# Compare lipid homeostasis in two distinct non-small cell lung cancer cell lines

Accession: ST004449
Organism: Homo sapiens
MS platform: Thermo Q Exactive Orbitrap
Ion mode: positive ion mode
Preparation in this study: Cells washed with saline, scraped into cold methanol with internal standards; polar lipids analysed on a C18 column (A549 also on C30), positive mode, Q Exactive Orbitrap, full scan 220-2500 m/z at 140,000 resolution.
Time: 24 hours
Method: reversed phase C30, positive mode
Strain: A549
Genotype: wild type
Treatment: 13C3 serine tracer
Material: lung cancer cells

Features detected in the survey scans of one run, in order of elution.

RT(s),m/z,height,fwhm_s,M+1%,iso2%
1418,327.0776,2.5e5,40,-,-
1418,950.7519,2.3e5,9,-,-
1418,479.3193,2.1e5,9,-,-
1418,812.7055,1.9e5,45,-,-
1418,439.2304,1.9e5,16,-,-
1418,712.7192,1.6e5,13,-,-
1418,269.2471,1.5e5,11,-,-
1418,736.5420,1.5e5,19,-,-
1418,367.2688,1.4e5,13,-,-
1419,977.7754,2.3e5,13,-,-
1419,715.5988,2.2e5,33,-,-
1419,1010.8504,1.7e5,9,-,-
1419,577.9491,1.6e5,27,-,-
1419,922.7217,2.4e5,9,-,-
1420,975.7742,3.8e5,10,-,-
1420,635.4890,2.0e5,16,-,-
1420,651.6404,1.8e5,13,-,-
1420,483.2718,1.6e5,29,-,-
1421,773.7302,1.9e5,59,-,-
1421,421.2986,1.7e5,9,-,-
1421,542.3383,1.6e5,31,-,-
1421,978.7783,1.6e5,4,-,-
1421,1007.8622,1.6e5,11,-,-
1422,697.5868,2.3e5,9,-,-
1422,816.7177,2.1e5,22,-,-
1422,673.5292,1.7e5,14,-,-
1423,1831.6409,2.4e5,7,-,-
1423,651.6665,2.0e5,33,-,-
1423,283.2822,1.4e5,25,-,-
1424,976.8344,3.8e5,10,-,-
1424,976.7740,3.3e5,15,-,-
1424,791.7339,2.5e5,39,-,-
1424,1040.9686,2.2e5,5,-,-
1424,390.0679,1.9e5,39,-,-
1424,951.7614,1.7e5,9,-,-
1425,949.7582,2.8e5,11,-,-
1425,847.6549,1.8e5,10,-,-
1426,444.2799,1.8e5,29,-,-
1426,519.9073,1.6e5,14,-,-
1426,464.3911,1.4e5,19,-,-
1427,888.8012,3.1e5,17,-,-
1427,1532.3895,2.7e5,4,-,-
1427,694.7178,2.1e5,75,-,-
1427,643.6046,1.7e5,6,-,-
1428,1022.8444,4.8e5,28,-,-
1428,797.6865,2.9e5,6,53,-
1428,715.6338,2.7e5,30,-,-
1428,788.7227,2.3e5,59,-,-
1428,781.6921,2.3e5,23,-,-
1428,723.7076,1.6e5,18,-,-
1428,241.2271,1.5e5,11,-,-
1428,695.6933,1.4e5,10,-,-
1428,1009.9673,1.4e5,10,-,-
1429,743.7213,1.9e5,4,-,-
1429,269.2107,1.7e5,42,-,-
1430,830.7696,2.3e5,10,-,-
1430,772.6926,2.2e5,123,-,-
1430,941.8537,1.6e5,9,-,-
1431,1015.9190,4.0e5,13,-,-
1431,417.3764,2.7e5,50,-,-
1431,554.3471,1.9e5,10,-,-
1431,889.8044,2.5e5,16,-,-
1432,705.6606,1.8e5,25,-,-
1433,929.8341,4.2e5,6,-,-
1433,1092.8692,2.5e5,14,70,75
1433,338.1744,1.6e5,9,-,-
1433,789.6125,1.6e5,8,-,-
1433,773.6915,1.5e5,16,-,-
1434,711.6877,1.7e5,13,-,-
1435,326.2621,1.7e5,10,-,-
1436,441.2972,1.9e5,33,-,-
1437,283.2822,1.7e5,46,-,-
1437,315.2525,1.5e5,11,-,-
1437,284.2663,1.4e5,4,-,-
1437,1014.9143,3.0e5,11,-,-
1437,389.3816,1.4e5,18,-,-
1437,465.4048,1.4e5,12,-,-
1438,467.2620,3.3e5,10,-,-
1438,1023.8525,2.8e5,9,-,-
1438,616.4624,2.7e5,51,-,-
1438,712.6423,2.1e5,19,-,-
1438,722.5272,1.9e5,11,-,-
1438,1100.8952,1.9e5,8,-,-
1438,399.3467,1.7e5,10,-,-
1438,490.8854,1.7e5,9,-,-
1438,519.9072,1.6e5,9,-,-
1438,330.1625,1.6e5,13,-,-
1438,813.5920,1.4e5,8,-,-
1438,259.1900,1.4e5,15,-,-
1439,815.7351,2.4e5,84,-,-
1439,1057.9671,2.2e5,22,-,-
1439,1049.8675,2.1e5,10,100,-
1439,427.2088,2.0e5,13,-,-
1439,815.7780,1.9e5,20,-,-
1439,1004.8640,1.7e5,7,-,-
1439,444.2803,1.7e5,10,-,-
1439,232.0964,1.6e5,20,-,-
1439,680.5787,1.5e5,7,-,-
1439,986.8378,1.4e5,5,-,-
1440,1044.9543,3.0e5,31,-,-
1440,914.8169,2.1e5,8,-,-
1440,1012.8635,2.0e5,7,-,-
1440,694.4954,1.9e5,42,-,-
1440,757.6982,1.8e5,28,-,-
1440,830.7700,1.8e5,9,-,-
1441,635.4889,1.7e5,11,-,-
1442,439.2305,1.8e5,25,-,-
1443,1007.8748,2.0e5,9,-,-
1443,789.6132,1.7e5,15,-,-
1443,223.0635,1.4e5,11,-,-
1443,859.6836,3.0e5,11,-,-
1443,942.8483,2.7e5,6,-,-
1443,1000.8714,2.1e5,21,-,-
1443,962.7362,1.7e5,38,-,-
1443,697.5885,1.5e5,21,-,-
1444,776.6852,2.0e5,31,-,-
1445,1009.9674,2.1e5,12,-,-
1445,1206.1100,1.9e5,7,86,-
1445,479.3196,1.8e5,35,-,-
1446,916.8317,3.9e5,9,69,-
1446,1027.9137,3.4e5,41,-,-
1446,738.7445,2.7e5,91,45,-
1446,958.8209,2.5e5,6,-,-
1446,813.7142,2.0e5,19,-,-
1446,801.7264,1.8e5,21,-,-
1446,239.1486,1.8e5,13,-,-
1446,433.2778,1.7e5,11,-,-
1446,610.5956,1.6e5,7,-,-
1447,918.8478,3.7e5,31,67,-
1447,382.3160,3.2e5,8,-,-
1447,1026.9549,2.8e5,17,-,-
1447,1040.9691,2.1e5,17,-,-
1447,715.6328,1.7e5,15,-,-
1447,551.2403,1.4e5,18,-,-
1448,897.7306,3.0e5,8,71,-
1448,606.4683,2.9e5,14,-,-
1448,399.1776,2.1e5,85,-,-
1448,539.3115,1.8e5,7,-,-
1448,786.7086,1.7e5,8,-,-
1448,332.2063,1.6e5,7,-,-
1449,232.0965,1.8e5,6,-,-
1449,433.3303,1.6e5,27,-,-
1449,882.7590,2.7e5,9,-,-
1449,518.2596,1.9e5,3,-,-
1449,998.9222,1.8e5,38,-,-
1450,577.5185,2.4e5,8,-,-
1451,396.4199,1.4e5,8,-,-
1452,941.8552,2.8e5,15,-,-
1452,872.7177,2.7e5,9,-,-
1452,466.3796,2.4e5,14,-,-
1452,1022.8456,2.4e5,12,-,-
1452,905.6982,1.9e5,12,-,-
1452,755.7415,1.6e5,7,-,-
1453,695.6933,1.8e5,19,-,-
1453,860.6884,1.7e5,5,-,-
1454,980.8615,3.9e5,24,-,-
1454,712.7198,2.0e5,6,-,-
1454,817.7213,1.5e5,7,-,-
1455,893.8354,4.3e5,9,-,-
1455,974.7700,2.8e5,9,91,93
1455,492.3318,2.6e5,19,-,-
1455,722.5269,2.2e5,16,-,-
1455,724.7288,2.0e5,13,-,-
1455,312.2529,2.0e5,11,-,-
1455,829.7250,3.9e5,7,83,-
1455,867.8201,3.0e5,7,-,-
1455,845.6996,2.9e5,7,58,-
1455,551.5033,2.9e5,11,-,-
1455,384.2741,1.8e5,69,-,-
1456,439.2114,1.7e5,27,-,-
1456,674.5911,1.6e5,18,-,-
1457,926.8181,4.6e5,9,83,-
1457,1052.8965,2.7e5,18,-,-
1457,962.7349,2.3e5,27,-,-
1457,1054.8975,2.0e5,7,-,-
1457,404.2638,1.5e5,6,-,-
1457,326.2620,1.5e5,9,-,-
1457,1533.3950,1.5e5,7,-,-
1457,705.6604,1.5e5,17,-,-
1457,239.1486,1.4e5,10,-,-
1458,1020.7792,2.4e5,24,77,-
1458,881.6588,2.1e5,10,-,-
1458,643.6042,1.9e5,31,-,-
1458,444.2803,1.9e5,16,-,-
1458,542.3381,1.8e5,37,-,-
1458,210.2045,1.8e5,23,-,-
1459,948.7548,4.4e5,6,48,51
1459,897.6547,3.5e5,12,-,-
1459,847.6543,2.4e5,38,-,-
1459,461.1932,2.0e5,85,-,-
1459,577.9488,1.9e5,26,-,-
1459,723.7079,1.4e5,14,-,-
1460,1056.9640,3.1e5,30,-,-
1460,830.7699,1.9e5,12,-,-
1460,715.6334,1.7e5,10,-,-
1461,1003.8069,2.7e5,14,67,-
1461,606.9699,1.8e5,26,-,-
1461,1040.9704,1.7e5,6,-,-
1461,674.6200,1.6e5,12,-,-
1461,763.7036,1.6e5,29,-,-
1461,773.6931,1.8e5,8,-,-
1463,577.4474,2.8e5,35,-,-
1463,519.4052,2.5e5,39,-,-
1463,712.6414,2.1e5,10,-,-
1465,635.4891,3.0e5,10,-,-
1465,977.7903,2.8e5,9,70,-
1465,944.8642,1.7e5,7,-,-
1465,269.2108,1.6e5,33,-,-
1466,916.8327,3.0e5,10,74,-
1466,1057.9672,1.7e5,25,-,-
1466,696.6463,1.5e5,22,-,-
1467,789.7217,2.1e5,14,-,-
1467,548.9279,2.1e5,20,-,-
1467,905.6974,2.0e5,7,-,-
1467,719.5746,1.8e5,6,-,-
1467,673.5294,1.8e5,29,-,-
1467,742.6498,1.6e5,5,-,-
1467,260.1572,1.5e5,21,-,-
1467,810.6526,3.3e5,10,75,-
1467,789.6128,1.9e5,4,-,-
1467,1246.1629,1.9e5,38,-,-
1467,585.5351,1.8e5,7,-,-
1468,979.8511,2.3e5,5,-,-
1468,777.7190,2.0e5,18,-,-
1468,736.5468,1.5e5,6,-,-
1469,978.8479,2.2e5,10,-,-
1469,697.5888,1.4e5,6,-,-
1470,490.3845,1.9e5,10,-,-
1470,815.7792,1.9e5,21,-,-
1470,235.0672,1.4e5,7,-,-
1471,919.8493,2.5e5,8,-,-
1471,836.6682,1.8e5,7,-,-
1472,507.3509,4.0e5,134,-,-
1472,953.8354,2.2e5,6,-,-
1472,439.2308,2.0e5,11,-,-
1472,694.7179,1.9e5,22,-,-
1473,370.3542,4.3e5,15,-,-
1473,1014.9145,3.4e5,12,-,-
1473,1044.9549,2.5e5,19,-,-
1473,813.7165,2.2e5,17,-,-
1473,719.6760,2.0e5,7,-,-
1473,712.7199,1.7e5,10,-,-
1473,327.0779,1.7e5,14,-,-
1473,555.2510,1.6e5,10,-,-
1473,371.1010,1.4e5,12,-,-
1473,737.6231,2.9e5,7,-,-
1473,851.6212,2.0e5,45,-,-
1473,551.2407,1.9e5,33,-,-
1473,998.9211,1.8e5,12,-,-
1474,952.8332,4.2e5,7,-,-
1474,956.8620,4.1e5,9,81,-
1474,764.6487,3.3e5,5,66,-
1474,452.2430,2.2e5,47,-,-
1474,715.6338,2.1e5,13,-,-
1474,615.4874,1.9e5,18,-,-
1474,1026.9572,1.7e5,8,-,-
1474,367.3358,1.7e5,9,-,-
1474,315.2526,1.6e5,31,-,-
1475,1252.1457,1.4e5,7,-,-
1476,548.4266,3.0e5,32,-,-
1476,789.7249,2.5e5,9,-,-
1476,781.6923,2.2e5,39,-,-
1476,606.4683,1.9e5,15,-,-
1476,786.7083,1.5e5,9,-,-
1477,450.2846,4.4e5,15,-,-
1477,427.2089,2.0e5,48,-,-
1477,399.3468,1.6e5,31,-,-
1477,651.6407,1.5e5,35,-,-
1477,284.2663,1.4e5,26,-,-
1477,326.2620,1.4e5,8,-,-
1478,797.6873,2.6e5,68,-,-
1478,711.6876,1.9e5,7,-,-
1478,830.7706,1.8e5,13,-,-
1478,792.7401,1.5e5,6,-,-
1478,755.7418,1.5e5,11,-,-
1478,479.3917,1.5e5,16,-,-
1478,283.1749,1.4e5,30,-,-
1479,724.7292,2.4e5,26,-,-
1479,539.3117,1.6e5,22,-,-
1479,232.0966,1.4e5,36,-,-
1480,674.5913,2.6e5,61,-,-
1480,399.1776,2.2e5,27,-,-
1480,241.2273,1.5e5,4,-,-
1480,384.2743,1.5e5,13,-,-
1481,447.3469,2.3e5,6,-,-
1481,421.2989,1.8e5,49,-,-
1481,443.1830,1.5e5,24,-,-
1481,789.6132,1.5e5,10,-,-
1481,387.3452,1.5e5,27,-,-
1482,1280.2019,2.0e5,8,-,-
1483,732.5452,1.7e5,8,-,-
1483,509.4748,1.7e5,77,-,-
1483,490.3838,1.6e5,14,-,-
1484,757.6976,1.7e5,26,-,-
1484,723.5310,1.5e5,6,-,-
1484,773.7307,1.5e5,9,-,-
1484,971.8897,1.5e5,8,-,-
1485,437.3454,2.6e5,20,-,-
1485,441.2973,2.1e5,31,-,-
1485,635.4889,2.0e5,8,-,-
1485,763.7037,2.1e5,21,-,-
1486,1027.9131,3.3e5,22,-,-
1486,801.7266,2.5e5,38,-,-
1486,815.7353,2.4e5,38,-,-
1486,367.2688,1.9e5,15,-,-
1486,609.5936,1.7e5,4,-,-
1486,300.2895,1.6e5,14,-,-
1487,958.8799,3.7e5,12,71,-
1487,928.8315,3.2e5,5,90,-
1487,646.6325,2.9e5,34,-,-
1487,812.7063,2.1e5,7,-,-
1487,483.2714,2.1e5,36,-,-
1487,773.6918,2.0e5,14,-,-
1487,705.6608,2.0e5,33,-,-
1487,422.3257,1.6e5,5,-,-
1487,712.6424,1.6e5,30,-,-
1487,798.6901,1.5e5,4,-,-
1488,1057.9677,3.0e5,67,-,-
1488,408.2855,2.2e5,35,-,-
1488,910.7919,2.0e5,5,-,-
1488,418.2587,1.7e5,15,-,-
1488,613.5665,1.6e5,27,-,-
1488,853.8061,1.6e5,8,-,-
1488,673.6433,1.5e5,6,-,-
1488,539.3116,1.5e5,21,-,-
1488,921.7006,1.4e5,7,-,-
1490,786.6518,2.8e5,8,77,-
1490,723.7084,1.7e5,26,-,-
1490,433.3304,1.5e5,18,-,-
1491,909.7878,3.3e5,8,-,-
1491,946.8790,3.1e5,8,-,-
1491,695.6436,3.0e5,73,-,-
1491,944.8643,2.0e5,9,-,-
1491,297.2898,1.7e5,29,-,-
1491,814.7757,3.0e5,52,-,-
1491,297.0822,1.5e5,15,-,-
1492,651.6670,2.8e5,27,-,-
1492,941.8548,2.7e5,51,-,-
1492,816.7181,2.6e5,29,-,-
1492,718.6450,2.6e5,54,-,-
1492,1008.9625,2.4e5,27,-,-
1492,722.5270,2.1e5,22,-,-
1492,566.0862,2.1e5,8,-,-
1492,235.0672,1.7e5,55,-,-
1492,555.2509,1.7e5,7,-,-
1493,918.8477,4.5e5,10,64,-
1493,899.7464,4.0e5,9,-,-
1493,795.7082,3.0e5,119,-,-
1493,734.6957,1.7e5,40,-,-
1493,732.5463,1.6e5,21,-,-
1493,1010.9204,1.5e5,5,-,-
1494,881.6589,2.5e5,18,-,-
1494,283.2823,1.6e5,31,-,-
1494,614.4471,1.5e5,9,-,-
1494,961.8901,1.5e5,14,-,-
1494,789.7252,1.5e5,15,-,-
1494,802.7033,1.4e5,14,-,-
1495,791.7346,2.3e5,54,-,-
1495,905.6969,1.7e5,13,-,-
1495,697.5881,1.7e5,28,-,-
1495,711.6870,1.4e5,16,-,-
1495,696.6471,1.4e5,10,-,-
1496,275.1638,2.0e5,20,-,-
1496,1007.8681,2.0e5,15,-,-
1496,812.6683,1.5e5,8,-,-
1497,606.4684,2.5e5,43,-,-
1497,830.7706,2.4e5,30,-,-
1497,781.6914,2.2e5,6,-,-
1497,851.6208,2.1e5,25,-,-
1497,390.0679,2.1e5,70,-,-
1497,743.7201,1.8e5,23,-,-
1497,326.2619,1.7e5,14,-,-
1497,635.9907,1.6e5,5,-,-
1497,548.9283,1.5e5,8,-,-
1497,579.5344,2.6e5,9,-,-
1497,312.2530,2.0e5,37,-,-
1497,629.5609,1.4e5,4,-,-
1498,894.8466,3.8e5,9,62,-
1498,1052.8981,2.9e5,15,73,-
1499,1054.9093,3.7e5,9,-,-
1499,873.7307,2.8e5,7,-,-
1499,433.3303,1.6e5,11,-,-
1499,542.3382,1.5e5,27,-,-
1500,857.7565,3.7e5,8,80,-
1501,866.8167,4.7e5,9,67,-
1501,799.7391,2.0e5,27,-,-
1501,555.2508,1.9e5,23,-,-
1501,856.6703,1.8e5,6,-,-
1501,433.3427,1.4e5,7,-,-
1502,716.6371,2.4e5,6,-,-
1502,326.3134,2.0e5,42,-,-
1502,688.6048,1.9e5,21,-,-
1502,389.3815,1.9e5,15,-,-
1502,858.6690,1.7e5,6,-,-
1502,673.5296,1.6e5,12,-,-
1502,643.5776,1.4e5,8,-,-
1503,715.5988,2.2e5,35,-,-
1503,588.5546,1.5e5,6,-,-
1503,956.8635,4.1e5,12,78,-
1503,651.6667,2.6e5,37,-,-
